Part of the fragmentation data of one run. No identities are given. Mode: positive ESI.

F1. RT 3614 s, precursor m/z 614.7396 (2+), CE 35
m/z 304.147 = 135, 416.241 = 51, 419.299 = 36, 433.295 = 48, 434.385 = 154, 435.274 = 44, 463.346 = 121, 512.408 = 49, 530.276 = 101, 542.107 = 51, 543.789 = 84, 553.239 = 74, 571.389 = 55, 579.259 = 98, 584.361 = 120, 585.357 = 138, 587.201 = 133, 590.213 = 46, 597.324 = 999, 598.352 = 40, 600.514 = 38, 745.534 = 42.

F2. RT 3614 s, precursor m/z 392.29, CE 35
m/z 135.045 = 210, 149.074 = 338, 166.981 = 216, 167.904 = 147, 191.148 = 119, 243.791 = 122, 259.870 = 110, 260.751 = 129, 279.027 = 563, 279.852 = 367, 320.283 = 110, 329.004 = 126, 334.348 = 126, 341.020 = 121, 343.247 = 329, 349.020 = 191, 357.013 = 146, 361.096 = 135, 365.190 = 124, 374.230 = 999, 375.023 = 495, 382.795 = 134.

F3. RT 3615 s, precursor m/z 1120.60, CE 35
m/z 785.335 = 187, 990.189 = 273, 993.908 = 82, 1058.734 = 98, 1066.643 = 312, 1084.107 = 999.

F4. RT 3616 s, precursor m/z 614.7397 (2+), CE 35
m/z 304.197 = 82, 416.188 = 108, 434.261 = 225, 463.402 = 216, 492.308 = 65, 520.255 = 70, 530.147 = 118, 543.295 = 74, 567.408 = 49, 568.724 = 68, 569.757 = 54, 571.394 = 79, 584.372 = 223, 585.473 = 142, 587.466 = 219, 588.339 = 59, 596.049 = 82, 597.307 = 999, 598.150 = 79, 599.541 = 50, 767.557 = 58, 962.163 = 49.

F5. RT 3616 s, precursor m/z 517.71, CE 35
m/z 165.107 = 173, 211.101 = 394, 275.222 = 175, 308.368 = 225, 325.075 = 210, 391.001 = 353, 403.316 = 153, 421.482 = 303, 441.250 = 195, 442.493 = 220, 451.086 = 297, 470.465 = 159, 472.652 = 387, 481.360 = 588, 482.312 = 263, 485.579 = 210, 489.384 = 190, 490.937 = 271, 499.119 = 999, 500.291 = 835, 505.806 = 440, 507.831 = 495.

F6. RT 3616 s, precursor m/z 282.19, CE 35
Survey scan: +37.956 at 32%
m/z 152.176 = 34, 153.063 = 26, 159.951 = 34, 176.170 = 20, 202.064 = 82, 218.065 = 64, 219.269 = 371, 234.174 = 106, 235.225 = 999, 236.158 = 81, 241.132 = 26, 264.159 = 42.

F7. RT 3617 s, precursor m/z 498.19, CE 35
m/z 366.168 = 23, 398.719 = 22, 420.300 = 28, 437.383 = 58, 456.896 = 26, 464.202 = 150, 465.320 = 999, 479.210 = 55, 480.424 = 143.

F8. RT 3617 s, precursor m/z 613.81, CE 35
m/z 287.159 = 68, 359.233 = 97, 397.293 = 69, 402.493 = 89, 411.689 = 143, 438.715 = 140, 454.417 = 79, 476.428 = 85, 478.768 = 128, 528.381 = 142, 537.235 = 153, 549.449 = 154, 552.205 = 76, 553.326 = 173, 565.347 = 81, 567.705 = 258, 577.870 = 80, 583.495 = 190, 585.399 = 109, 595.421 = 999, 596.396 = 358, 597.547 = 85.

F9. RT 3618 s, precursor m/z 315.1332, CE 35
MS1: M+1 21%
m/z 267.115 = 23, 271.201 = 29, 281.050 = 22, 287.230 = 64, 288.268 = 557, 297.164 = 115, 298.125 = 999, 299.009 = 49.

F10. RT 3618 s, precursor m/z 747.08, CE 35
m/z 400.203 = 198, 452.318 = 115, 517.285 = 172, 596.273 = 100, 667.777 = 64, 697.820 = 894, 710.653 = 274, 711.258 = 274, 728.691 = 999, 737.802 = 632.

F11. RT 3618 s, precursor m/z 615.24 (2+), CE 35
m/z 303.924 = 53, 304.831 = 65, 319.203 = 37, 403.176 = 40, 416.303 = 81, 434.214 = 74, 435.219 = 55, 450.319 = 43, 463.377 = 170, 529.982 = 162, 541.198 = 36, 542.419 = 60, 553.595 = 69, 557.498 = 34, 569.476 = 35, 571.498 = 108, 579.153 = 49, 584.378 = 130, 587.420 = 234, 588.428 = 56, 597.286 = 999, 1102.364 = 37.

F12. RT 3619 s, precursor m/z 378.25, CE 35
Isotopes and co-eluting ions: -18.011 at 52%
m/z 123.045 = 99, 153.061 = 138, 159.087 = 90, 201.136 = 98, 216.975 = 113, 246.221 = 161, 271.278 = 82, 273.261 = 132, 289.008 = 328, 291.821 = 122, 295.058 = 99, 308.342 = 129, 324.773 = 92, 330.126 = 93, 337.397 = 83, 342.337 = 437, 343.121 = 121, 347.116 = 164, 358.058 = 100, 360.363 = 615, 361.336 = 999, 364.368 = 205.

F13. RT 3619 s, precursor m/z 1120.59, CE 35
m/z 357.584 = 269, 387.574 = 284, 778.379 = 406, 878.112 = 984, 887.729 = 999.

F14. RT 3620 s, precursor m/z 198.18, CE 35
m/z 66.901 = 136, 69.887 = 152, 80.983 = 91, 81.923 = 66, 82.952 = 999, 93.019 = 194, 94.961 = 209, 97.122 = 604, 107.091 = 230, 110.849 = 366, 114.024 = 179, 121.061 = 490, 125.131 = 123, 128.039 = 785, 137.103 = 186, 141.908 = 180, 155.022 = 152, 162.987 = 175, 170.903 = 163, 177.012 = 223, 179.966 = 756, 181.145 = 200.

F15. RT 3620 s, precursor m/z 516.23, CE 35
m/z 287.837 = 251, 291.263 = 159, 357.109 = 185, 362.091 = 259, 383.351 = 200, 401.277 = 192, 403.071 = 725, 449.416 = 261, 450.272 = 142, 466.830 = 470, 469.017 = 402, 470.537 = 178, 472.142 = 359, 480.037 = 263, 481.240 = 999, 484.382 = 149, 486.653 = 130, 491.034 = 239, 497.825 = 340, 500.503 = 132, 501.225 = 173, 508.972 = 294.

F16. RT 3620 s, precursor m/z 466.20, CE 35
m/z 163.087 = 62, 260.212 = 82, 285.239 = 619, 286.216 = 87, 297.189 = 92, 301.345 = 87, 304.223 = 846, 343.337 = 82, 393.378 = 104, 394.457 = 172, 404.464 = 152, 405.671 = 159, 406.322 = 303, 420.318 = 64, 422.304 = 169, 430.202 = 169, 431.071 = 85, 438.275 = 94, 448.255 = 999, 449.267 = 454, 451.352 = 252, 452.469 = 69.

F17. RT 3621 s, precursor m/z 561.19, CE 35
m/z 172.954 = 565, 314.181 = 356, 401.489 = 505, 427.064 = 406, 432.440 = 287, 433.314 = 159, 441.398 = 312, 458.322 = 238, 471.232 = 168, 505.057 = 140, 522.895 = 133, 542.212 = 505, 542.931 = 193, 543.621 = 200, 544.747 = 999, 552.916 = 428, 553.743 = 542.

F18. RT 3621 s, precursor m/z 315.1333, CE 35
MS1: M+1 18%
m/z 270.098 = 32, 287.245 = 55, 288.264 = 466, 297.337 = 158, 298.208 = 999, 299.160 = 35.

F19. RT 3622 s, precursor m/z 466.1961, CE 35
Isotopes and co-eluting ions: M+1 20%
m/z 239.230 = 94, 285.175 = 495, 297.279 = 74, 301.188 = 91, 304.208 = 999, 319.241 = 90, 389.420 = 54, 392.264 = 55, 393.241 = 161, 394.295 = 143, 403.087 = 53, 404.385 = 160, 405.225 = 54, 406.229 = 283, 407.429 = 72, 420.321 = 84, 422.355 = 202, 431.316 = 118, 438.359 = 136, 448.273 = 791, 449.342 = 400, 451.381 = 180.

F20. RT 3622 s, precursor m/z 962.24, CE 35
m/z 403.301 = 390, 596.636 = 285, 607.295 = 162, 617.298 = 418, 628.119 = 251, 634.558 = 320, 655.259 = 126, 676.438 = 124, 721.700 = 166, 786.388 = 999, 828.349 = 400, 831.304 = 379, 841.813 = 252, 870.681 = 870, 871.545 = 71, 872.749 = 229, 903.280 = 272, 926.463 = 202, 927.691 = 380, 929.164 = 132, 930.210 = 372, 944.426 = 222.

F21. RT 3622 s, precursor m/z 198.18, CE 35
m/z 68.973 = 205, 80.912 = 433, 82.900 = 647, 85.904 = 248, 94.987 = 239, 96.944 = 999, 100.057 = 204, 107.021 = 385, 110.960 = 397, 113.866 = 393, 120.979 = 434, 124.123 = 145, 124.982 = 274, 128.049 = 349, 152.089 = 206, 157.030 = 172, 163.213 = 136, 170.073 = 136, 170.972 = 196, 177.182 = 129, 180.091 = 527, 181.188 = 237.

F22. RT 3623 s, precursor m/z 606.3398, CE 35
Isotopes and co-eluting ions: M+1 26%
m/z 198.945 = 24, 263.241 = 49, 281.343 = 53, 299.185 = 30, 356.799 = 30, 357.437 = 71, 442.207 = 143, 458.275 = 26, 459.430 = 133, 460.177 = 77, 477.270 = 999, 570.280 = 22, 588.338 = 128.

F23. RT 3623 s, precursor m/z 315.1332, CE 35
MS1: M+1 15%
m/z 270.186 = 32, 271.110 = 35, 287.347 = 161, 288.186 = 588, 297.234 = 210, 298.134 = 999, 299.105 = 30.

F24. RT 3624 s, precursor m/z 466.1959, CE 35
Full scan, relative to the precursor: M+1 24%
m/z 239.141 = 80, 260.190 = 59, 285.135 = 642, 286.328 = 57, 297.280 = 67, 304.267 = 999, 305.178 = 88, 319.155 = 50, 393.314 = 156, 394.291 = 240, 404.244 = 130, 405.487 = 58, 406.279 = 385, 421.322 = 49, 422.289 = 218, 423.263 = 60, 430.346 = 106, 438.265 = 235, 448.281 = 733, 449.299 = 320, 450.131 = 59, 451.267 = 183.

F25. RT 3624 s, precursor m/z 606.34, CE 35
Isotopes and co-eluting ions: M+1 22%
m/z 282.042 = 51, 299.282 = 20, 313.338 = 29, 357.227 = 56, 425.045 = 73, 442.184 = 191, 458.392 = 62, 459.164 = 81, 460.055 = 70, 477.343 = 999, 491.486 = 33, 547.428 = 30, 563.284 = 27, 565.087 = 51, 588.472 = 152.

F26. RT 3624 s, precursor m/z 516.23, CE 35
m/z 168.972 = 71, 207.140 = 63, 296.302 = 65, 313.262 = 77, 330.232 = 66, 360.949 = 201, 362.325 = 42, 394.975 = 69, 397.111 = 68, 401.939 = 98, 403.296 = 244, 438.946 = 41, 456.662 = 245, 459.944 = 84, 466.306 = 122, 468.764 = 79, 470.203 = 80, 474.300 = 43, 480.133 = 275, 489.049 = 56, 497.931 = 999, 499.203 = 133.

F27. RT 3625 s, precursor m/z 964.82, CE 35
m/z 360.379 = 894, 464.397 = 388, 602.291 = 589, 655.570 = 163, 673.817 = 999, 745.433 = 779, 748.307 = 481, 771.328 = 408, 796.147 = 514, 797.548 = 225, 889.141 = 406, 946.571 = 765.

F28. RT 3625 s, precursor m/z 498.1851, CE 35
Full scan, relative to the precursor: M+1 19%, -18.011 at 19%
m/z 453.490 = 35, 461.523 = 28, 464.275 = 806, 465.260 = 999, 480.073 = 222, 481.347 = 109.

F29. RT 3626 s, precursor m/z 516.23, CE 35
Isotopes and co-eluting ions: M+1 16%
m/z 249.017 = 180, 320.866 = 163, 340.264 = 129, 355.051 = 158, 361.277 = 387, 362.369 = 358, 367.415 = 360, 380.287 = 150, 388.312 = 148, 402.299 = 319, 403.322 = 748, 446.030 = 176, 453.359 = 271, 455.317 = 179, 457.308 = 239, 458.446 = 322, 460.474 = 137, 470.697 = 179, 472.374 = 276, 475.096 = 385, 479.999 = 135, 498.257 = 999.

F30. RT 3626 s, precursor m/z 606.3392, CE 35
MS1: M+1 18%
m/z 263.241 = 45, 339.318 = 47, 357.178 = 38, 442.088 = 81, 458.332 = 22, 459.407 = 120, 460.437 = 38, 474.335 = 23, 477.364 = 999, 520.244 = 28, 531.298 = 38, 588.438 = 124.

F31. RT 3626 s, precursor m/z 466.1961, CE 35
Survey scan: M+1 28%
m/z 163.056 = 77, 285.166 = 402, 286.204 = 423, 304.160 = 835, 305.118 = 615, 393.328 = 198, 394.364 = 177, 395.328 = 155, 405.241 = 162, 406.254 = 151, 407.236 = 281, 421.376 = 102, 422.408 = 96, 423.367 = 96, 430.717 = 86, 431.369 = 90, 439.352 = 167, 448.317 = 381, 449.248 = 999, 450.292 = 281, 451.158 = 125, 452.318 = 149.

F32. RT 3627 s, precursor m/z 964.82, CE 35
m/z 391.266 = 256, 439.371 = 166, 643.325 = 125, 656.359 = 442, 680.408 = 637, 718.925 = 136, 900.841 = 107, 905.415 = 403, 913.069 = 386, 914.620 = 979, 918.803 = 999, 928.558 = 559, 936.014 = 292, 942.670 = 584, 947.971 = 96.

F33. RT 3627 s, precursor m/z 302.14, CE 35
m/z 111.914 = 23, 201.092 = 81, 284.155 = 999, 285.071 = 32.

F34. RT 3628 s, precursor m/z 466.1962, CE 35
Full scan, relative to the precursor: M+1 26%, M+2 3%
m/z 239.142 = 71, 285.156 = 737, 286.267 = 326, 304.138 = 999, 305.147 = 423, 319.266 = 65, 393.414 = 122, 394.353 = 195, 395.327 = 101, 404.264 = 119, 405.323 = 150, 406.265 = 320, 407.322 = 209, 422.225 = 145, 423.340 = 123, 431.309 = 74, 438.253 = 128, 448.273 = 538, 449.308 = 697, 450.326 = 222, 451.312 = 173, 452.261 = 125.

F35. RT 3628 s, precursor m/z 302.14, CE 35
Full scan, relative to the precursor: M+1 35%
m/z 112.024 = 31, 201.061 = 101, 283.172 = 23, 284.132 = 999, 285.065 = 40.

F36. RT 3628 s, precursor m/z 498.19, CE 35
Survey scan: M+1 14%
m/z 294.230 = 20, 384.993 = 20, 409.014 = 21, 438.168 = 23, 464.245 = 977, 465.328 = 999, 479.736 = 67, 480.376 = 175, 481.371 = 63, 488.942 = 27.

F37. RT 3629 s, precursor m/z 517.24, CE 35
m/z 324.971 = 160, 400.706 = 283, 402.035 = 474, 404.119 = 221, 412.453 = 182, 432.415 = 175, 438.236 = 293, 442.205 = 249, 447.333 = 304, 448.241 = 226, 456.324 = 208, 457.726 = 523, 463.433 = 187, 468.105 = 190, 471.048 = 216, 476.254 = 164, 481.505 = 539, 490.028 = 167, 493.905 = 701, 499.161 = 768, 500.150 = 790, 508.427 = 999.

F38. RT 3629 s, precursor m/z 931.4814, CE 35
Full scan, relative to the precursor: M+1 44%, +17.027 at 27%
m/z 290.140 = 90, 343.197 = 50, 369.838 = 29, 406.205 = 79, 448.347 = 111, 464.995 = 149, 466.308 = 999, 697.364 = 26, 730.937 = 45, 895.170 = 44, 901.104 = 89, 913.437 = 24, 916.402 = 41, 926.300 = 51.

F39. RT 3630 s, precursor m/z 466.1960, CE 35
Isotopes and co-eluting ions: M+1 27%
m/z 163.058 = 78, 239.189 = 98, 285.175 = 586, 286.234 = 173, 304.159 = 999, 305.180 = 328, 393.374 = 99, 394.287 = 169, 404.358 = 130, 405.379 = 91, 406.314 = 311, 407.278 = 161, 422.388 = 132, 423.414 = 93, 431.346 = 64, 438.221 = 101, 439.302 = 89, 448.277 = 474, 449.268 = 576, 450.262 = 123, 451.252 = 158, 452.292 = 75.

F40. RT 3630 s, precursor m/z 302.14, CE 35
m/z 111.987 = 39, 201.085 = 170, 284.144 = 999, 284.939 = 26.

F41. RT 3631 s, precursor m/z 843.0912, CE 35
m/z 244.140 = 612, 403.274 = 305, 509.887 = 521, 519.348 = 649, 528.230 = 421, 727.295 = 362, 755.639 = 740, 803.006 = 999.

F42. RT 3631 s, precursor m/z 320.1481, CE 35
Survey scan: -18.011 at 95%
m/z 174.893 = 22, 189.145 = 34, 260.134 = 63, 270.119 = 120, 287.348 = 25, 288.251 = 180, 289.154 = 51, 302.119 = 999, 302.996 = 76, 311.979 = 37.

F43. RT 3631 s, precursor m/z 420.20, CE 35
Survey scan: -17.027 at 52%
m/z 119.104 = 76, 159.043 = 112, 223.184 = 40, 267.295 = 133, 289.167 = 55, 317.230 = 122, 339.205 = 163, 341.304 = 323, 357.290 = 117, 374.306 = 82, 378.869 = 66, 385.318 = 59, 387.789 = 134, 402.357 = 999, 403.000 = 119.

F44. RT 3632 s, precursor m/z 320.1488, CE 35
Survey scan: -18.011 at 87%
m/z 168.135 = 23, 169.931 = 25, 242.152 = 38, 257.173 = 35, 270.247 = 220, 278.193 = 47, 288.215 = 488, 289.228 = 94, 302.138 = 999, 303.178 = 41, 305.095 = 28.

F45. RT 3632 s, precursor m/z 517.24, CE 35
m/z 179.883 = 82, 185.204 = 107, 198.868 = 169, 237.128 = 85, 255.288 = 150, 339.324 = 77, 353.340 = 117, 370.796 = 109, 404.235 = 103, 435.102 = 159, 436.282 = 94, 443.485 = 90, 446.548 = 97, 447.511 = 133, 456.761 = 240, 458.181 = 312, 472.208 = 91, 475.123 = 103, 477.298 = 126, 481.047 = 109, 499.143 = 999, 500.053 = 448.

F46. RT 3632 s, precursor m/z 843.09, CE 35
m/z 270.098 = 261, 466.206 = 839, 474.131 = 454, 487.480 = 471, 528.324 = 526, 536.320 = 210, 539.788 = 355, 564.188 = 187, 583.416 = 202, 621.497 = 167, 624.441 = 238, 635.669 = 376, 668.265 = 447, 672.190 = 273, 684.206 = 433, 686.373 = 390, 750.964 = 813, 781.758 = 641, 799.369 = 308, 810.646 = 999, 824.279 = 174, 825.480 = 796.

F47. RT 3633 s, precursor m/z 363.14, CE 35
m/z 167.173 = 29, 177.115 = 35, 181.074 = 999, 209.035 = 154, 331.188 = 21, 343.966 = 36, 345.142 = 84, 354.182 = 45.

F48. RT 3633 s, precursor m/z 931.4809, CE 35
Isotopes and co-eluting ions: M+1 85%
m/z 247.751 = 22, 284.730 = 52, 297.233 = 21, 304.052 = 25, 315.285 = 25, 329.265 = 40, 333.112 = 37, 378.011 = 45, 404.492 = 40, 448.174 = 32, 451.520 = 57, 465.487 = 260, 466.348 = 999, 557.348 = 25, 611.263 = 22, 725.301 = 29, 816.883 = 94, 818.285 = 25, 868.105 = 27, 891.992 = 25, 899.351 = 26, 912.720 = 35.

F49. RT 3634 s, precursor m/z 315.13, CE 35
m/z 269.171 = 25, 283.154 = 20, 287.231 = 512, 297.114 = 999.

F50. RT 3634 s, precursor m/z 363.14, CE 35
m/z 166.902 = 41, 176.997 = 35, 181.136 = 999, 209.146 = 213, 345.139 = 66.

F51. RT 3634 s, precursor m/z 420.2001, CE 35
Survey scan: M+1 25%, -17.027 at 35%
m/z 123.132 = 194, 237.033 = 183, 249.156 = 999, 259.118 = 109, 287.207 = 458, 312.201 = 254, 327.797 = 149, 343.853 = 248, 349.253 = 255, 353.309 = 125, 357.108 = 422, 360.043 = 88, 365.373 = 320, 369.452 = 255, 371.091 = 796, 375.251 = 252, 377.466 = 82, 385.276 = 616, 393.284 = 96, 397.805 = 384, 402.390 = 725, 403.219 = 212.

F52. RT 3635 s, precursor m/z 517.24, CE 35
m/z 280.796 = 169, 300.189 = 269, 325.220 = 236, 338.739 = 163, 354.002 = 259, 369.134 = 439, 387.292 = 178, 402.233 = 588, 404.160 = 273, 410.229 = 273, 412.272 = 661, 413.244 = 216, 438.328 = 199, 446.116 = 443, 458.185 = 156, 471.182 = 325, 475.473 = 348, 481.291 = 402, 499.150 = 694, 500.161 = 273, 502.466 = 416, 507.585 = 999.

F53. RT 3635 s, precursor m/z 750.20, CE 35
m/z 241.156 = 146, 363.846 = 167, 441.477 = 804, 467.116 = 458, 472.302 = 179, 480.258 = 967, 483.344 = 195, 518.335 = 270, 520.291 = 195, 521.460 = 257, 588.510 = 410, 619.327 = 160, 670.747 = 999, 681.957 = 332, 691.532 = 217, 701.556 = 220, 706.687 = 311, 717.686 = 619, 731.002 = 396, 731.856 = 305, 735.280 = 621, 747.901 = 581.

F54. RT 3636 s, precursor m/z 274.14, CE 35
m/z 85.982 = 41, 152.030 = 58, 160.985 = 35, 171.064 = 21, 189.001 = 999, 256.131 = 39, 257.003 = 57.

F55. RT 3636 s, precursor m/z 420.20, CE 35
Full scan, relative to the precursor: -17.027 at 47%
m/z 143.091 = 134, 191.178 = 108, 241.236 = 200, 249.137 = 999, 265.908 = 115, 274.096 = 257, 283.116 = 127, 288.249 = 122, 330.185 = 167, 335.269 = 168, 357.326 = 239, 361.186 = 140, 370.261 = 250, 371.135 = 281, 377.302 = 138, 384.095 = 293, 385.059 = 629, 390.343 = 167, 391.222 = 145, 397.977 = 244, 401.999 = 724, 403.219 = 103.

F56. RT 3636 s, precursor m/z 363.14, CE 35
m/z 165.033 = 38, 166.953 = 81, 177.084 = 37, 181.020 = 999, 209.044 = 146, 327.207 = 22, 344.322 = 26, 345.192 = 60.

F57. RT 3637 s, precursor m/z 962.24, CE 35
m/z 330.232 = 353, 463.224 = 492, 466.371 = 226, 615.243 = 295, 639.024 = 411, 666.353 = 999, 670.283 = 152, 713.452 = 156, 716.282 = 121, 787.521 = 587, 794.198 = 559, 811.710 = 67, 814.427 = 431, 889.935 = 437, 894.838 = 967, 901.911 = 82, 926.398 = 389, 944.431 = 515, 960.232 = 597.

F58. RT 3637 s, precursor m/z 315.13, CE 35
m/z 227.047 = 26, 268.938 = 25, 270.246 = 24, 283.097 = 28, 287.161 = 456, 297.134 = 999.

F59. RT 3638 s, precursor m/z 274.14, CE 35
m/z 152.102 = 61, 160.974 = 34, 171.045 = 22, 188.952 = 999.

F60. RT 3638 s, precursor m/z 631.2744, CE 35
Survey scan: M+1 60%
m/z 299.236 = 131, 313.189 = 22, 464.393 = 96, 516.366 = 31, 569.308 = 79, 581.487 = 170, 599.430 = 999, 613.522 = 40.

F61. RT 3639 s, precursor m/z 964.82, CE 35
m/z 515.297 = 45, 530.535 = 126, 712.323 = 128, 728.318 = 76, 743.387 = 439, 816.667 = 212, 846.297 = 82, 848.607 = 229, 864.150 = 151, 889.006 = 225, 901.774 = 223, 903.228 = 125, 913.603 = 999, 931.302 = 91, 932.554 = 219, 941.712 = 91, 945.756 = 522, 947.314 = 162.

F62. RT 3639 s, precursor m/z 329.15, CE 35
m/z 147.981 = 21, 193.968 = 27, 251.021 = 31, 252.939 = 20, 283.123 = 63, 301.148 = 999, 311.107 = 552.

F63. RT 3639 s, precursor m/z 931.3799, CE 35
m/z 276.036 = 20, 304.271 = 26, 389.279 = 54, 406.034 = 129, 449.225 = 32, 465.302 = 165, 466.353 = 999, 488.205 = 40, 689.154 = 24, 704.719 = 51, 746.046 = 26, 751.557 = 31, 755.613 = 35, 779.285 = 43, 800.117 = 22, 817.236 = 28, 819.519 = 45, 846.668 = 36, 874.951 = 109, 913.364 = 40, 913.991 = 46.

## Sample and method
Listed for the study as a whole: food metagenome, blank sample
Instrument: LTQ-FT (Thermo Fisher Scientific)
Sample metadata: food: Pork sausage Vienna; organism: food metagenome
Data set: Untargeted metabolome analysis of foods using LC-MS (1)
